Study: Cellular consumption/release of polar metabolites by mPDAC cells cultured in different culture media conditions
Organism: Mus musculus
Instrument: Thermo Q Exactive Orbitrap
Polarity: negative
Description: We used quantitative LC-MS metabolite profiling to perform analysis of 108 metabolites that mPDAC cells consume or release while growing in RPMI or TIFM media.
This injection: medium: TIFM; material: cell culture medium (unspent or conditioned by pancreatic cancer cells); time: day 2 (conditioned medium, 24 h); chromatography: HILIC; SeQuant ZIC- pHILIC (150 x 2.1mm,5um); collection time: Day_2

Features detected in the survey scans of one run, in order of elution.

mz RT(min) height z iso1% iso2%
477.242 8.13 1.1e5 - - -
117.930 8.13 9.0e4 - - -
91.950 8.13 8.4e4 - - -
259.050 8.13 7.5e4 - - -
290.140 8.13 5.9e4 - - -
211.733 8.13 5.6e4 - - -
146.693 8.13 5.4e4 - - -
152.923 8.13 5.0e4 - - -
74.216 8.13 2.7e4 - - -
157.086 8.15 1.8e5 - - -
132.031 8.15 1.6e5 - - -
637.930 8.15 1.3e5 - - -
417.141 8.15 1.3e5 - - -
523.379 8.15 9.7e4 - - -
154.072 8.15 9.1e4 - - -
257.005 8.15 8.8e4 - - -
261.087 8.15 8.0e4 - - -
284.027 8.15 7.9e4 - - -
350.362 8.15 7.9e4 - - -
335.149 8.15 7.8e4 - - -
502.107 8.15 7.7e4 - - -
753.673 8.15 7.7e4 - - -
238.130 8.15 7.2e4 - - -
105.937 8.15 6.2e4 - - -
256.742 8.15 6.1e4 - - -
469.737 8.15 6.0e4 - - -
250.851 8.15 6.0e4 - - -
149.316 8.15 5.9e4 - - -
384.524 8.15 5.8e4 - - -
312.354 8.15 5.8e4 - - -
184.704 8.15 5.6e4 - - -
97.521 8.15 5.2e4 - - -
232.614 8.15 5.1e4 - - -
216.295 8.15 5.0e4 - - -
133.802 8.15 4.9e4 - - -
187.063 8.15 4.7e4 - - -
237.873 8.15 4.7e4 - - -
89.206 8.15 4.6e4 - - -
76.040 8.15 4.5e4 - - -
98.817 8.15 4.5e4 - - -
121.884 8.15 4.5e4 - - -
117.436 8.15 4.2e4 - - -
86.409 8.15 4.1e4 - - -
98.825 8.15 4.1e4 - - -
98.788 8.15 3.9e4 - - -
85.178 8.15 3.9e4 - - -
98.784 8.15 3.5e4 - - -
85.198 8.15 3.2e4 - - -
238.004 8.17 2.6e5 - - -
240.062 8.17 2.4e5 - - -
74.024 8.17 2.0e5 - - -
312.163 8.17 1.9e5 - - -
159.486 8.17 1.8e5 - - -
154.064 8.17 1.8e5 - - -
343.134 8.17 1.0e5 - - -
865.173 8.17 9.3e4 - - -
163.114 8.17 8.7e4 - - -
146.047 8.17 8.7e4 - - -
484.230 8.17 7.7e4 - - -
89.044 8.17 7.6e4 - - -
140.073 8.17 7.5e4 - - -
124.008 8.17 6.8e4 - - -
162.539 8.17 6.1e4 - - -
301.905 8.17 5.9e4 - - -
753.656 8.17 5.5e4 - - -
168.752 8.17 5.4e4 - - -
165.602 8.17 5.4e4 - - -
133.015 8.17 5.3e4 - - -
128.692 8.17 5.2e4 - - -
109.795 8.17 5.2e4 - - -
205.875 8.17 5.2e4 - - -
97.989 8.17 5.2e4 - - -
608.038 8.17 5.1e4 - - -
74.213 8.17 4.9e4 - - -
104.413 8.17 4.7e4 - - -
121.235 8.17 4.6e4 - - -
99.419 8.17 4.5e4 - - -
90.028 8.17 4.5e4 - - -
113.227 8.17 4.3e4 - - -
88.764 8.17 4.3e4 - - -
130.846 8.17 4.3e4 - - -
115.603 8.17 4.3e4 - - -
119.313 8.17 4.2e4 - - -
80.141 8.17 4.1e4 - - -
94.773 8.17 4.0e4 - - -
135.041 8.17 3.9e4 - - -
73.909 8.17 3.9e4 - - -
109.240 8.17 3.9e4 - - -
113.812 8.17 3.2e4 - - -
181.079 8.19 2.6e5 - - -
136.053 8.19 2.3e5 - - -
80.289 8.19 2.2e5 - - -
118.042 8.19 1.9e5 - - -
198.036 8.19 1.7e5 - - -
423.933 8.19 1.7e5 - - -
261.053 8.19 1.6e5 - - -
191.053 8.19 1.3e5 - - -
159.545 8.19 9.0e4 - - -
553.707 8.19 8.9e4 - - -
262.051 8.19 8.4e4 - - -
